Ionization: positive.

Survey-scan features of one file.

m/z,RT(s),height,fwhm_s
520.168,244,7.1e3,2
608.783,244,6.8e3,2
513.486,244,5.9e3,2
520.335,244,5.6e3,2
623.364,244,5.3e3,2
767.226,244,5.2e3,1
607.168,244,4.8e3,2
618.581,244,4.4e3,1
521.326,244,4.1e3,2
517.329,244,4.1e3,1
510.647,244,3.9e3,2
622.581,244,2.2e4,2
772.222,244,1.9e4,2
622.781,244,1.7e4,3
626.194,244,1.7e4,2
622.381,244,1.6e4,3
625.789,244,1.2e4,2
630.990,244,1.2e4,2
529.159,244,1.2e4,2
527.508,244,1.1e4,2
626.985,244,1.1e4,2
520.990,244,1.0e4,2
626.392,244,9.7e3,2
520.825,244,9.0e3,2
631.785,244,8.8e3,2
521.820,244,7.9e3,1
521.652,244,7.1e3,2
525.492,244,7.0e3,2
626.782,244,6.9e3,2
518.154,244,6.8e3,2
766.976,244,6.5e3,3
633.980,244,6.4e3,1
623.576,244,5.7e3,2
632.368,244,5.7e3,2
606.971,244,5.1e3,2
517.985,244,4.6e3,2
522.652,244,4.5e3,1
783.479,244,2.7e4,2
781.987,244,2.6e4,2
631.383,244,2.3e4,2
783.228,244,2.1e4,3
625.993,244,1.9e4,2
630.000,244,1.7e4,2
638.805,244,1.7e4,2
528.332,244,1.6e4,2
528.163,244,1.4e4,2
639.798,244,1.2e4,2
527.672,244,1.1e4,2
784.719,244,9.8e3,2
635.199,244,9.2e3,2
524.668,244,8.3e3,2
627.186,244,7.8e3,2
784.968,244,7.8e3,2
633.784,244,7.2e3,2
527.337,244,6.8e3,2
615.776,244,6.7e3,2
619.382,244,6.6e3,1
624.978,244,6.3e3,2
525.325,244,6.3e3,2
632.167,244,5.3e3,1
634.373,244,5.0e3,2
635.372,244,5.0e3,2
524.834,244,4.7e3,1
632.569,244,4.5e3,2
530.155,244,4.2e3,2
520.653,244,4.0e3,2
794.487,245,2.7e4,2
639.596,245,2.6e4,2
792.995,245,2.6e4,2
535.668,245,2.5e4,2
794.237,245,2.1e4,2
634.799,245,2.0e4,2
640.391,245,2.0e4,2
535.499,245,1.9e4,2
634.998,245,1.5e4,2
534.844,245,1.5e4,3
536.496,245,1.4e4,2
635.789,245,1.2e4,2
536.001,245,1.2e4,2
534.675,245,1.2e4,2
634.596,245,1.1e4,2
532.830,245,1.0e4,2
795.726,245,9.9e3,2
532.172,245,9.0e3,2
532.662,245,8.9e3,3
635.991,245,8.6e3,2
795.475,245,8.0e3,2
651.591,245,7.2e3,1
528.991,245,7.0e3,2
624.780,245,6.8e3,2
536.829,245,6.5e3,1
533.659,245,6.0e3,1
636.192,245,5.7e3,2
788.990,245,5.3e3,3
641.377,245,5.0e3,1
651.989,245,4.8e3,1
789.237,245,4.7e3,1
787.471,245,4.4e3,2
651.784,245,4.4e3,2
644.174,245,4.2e3,2
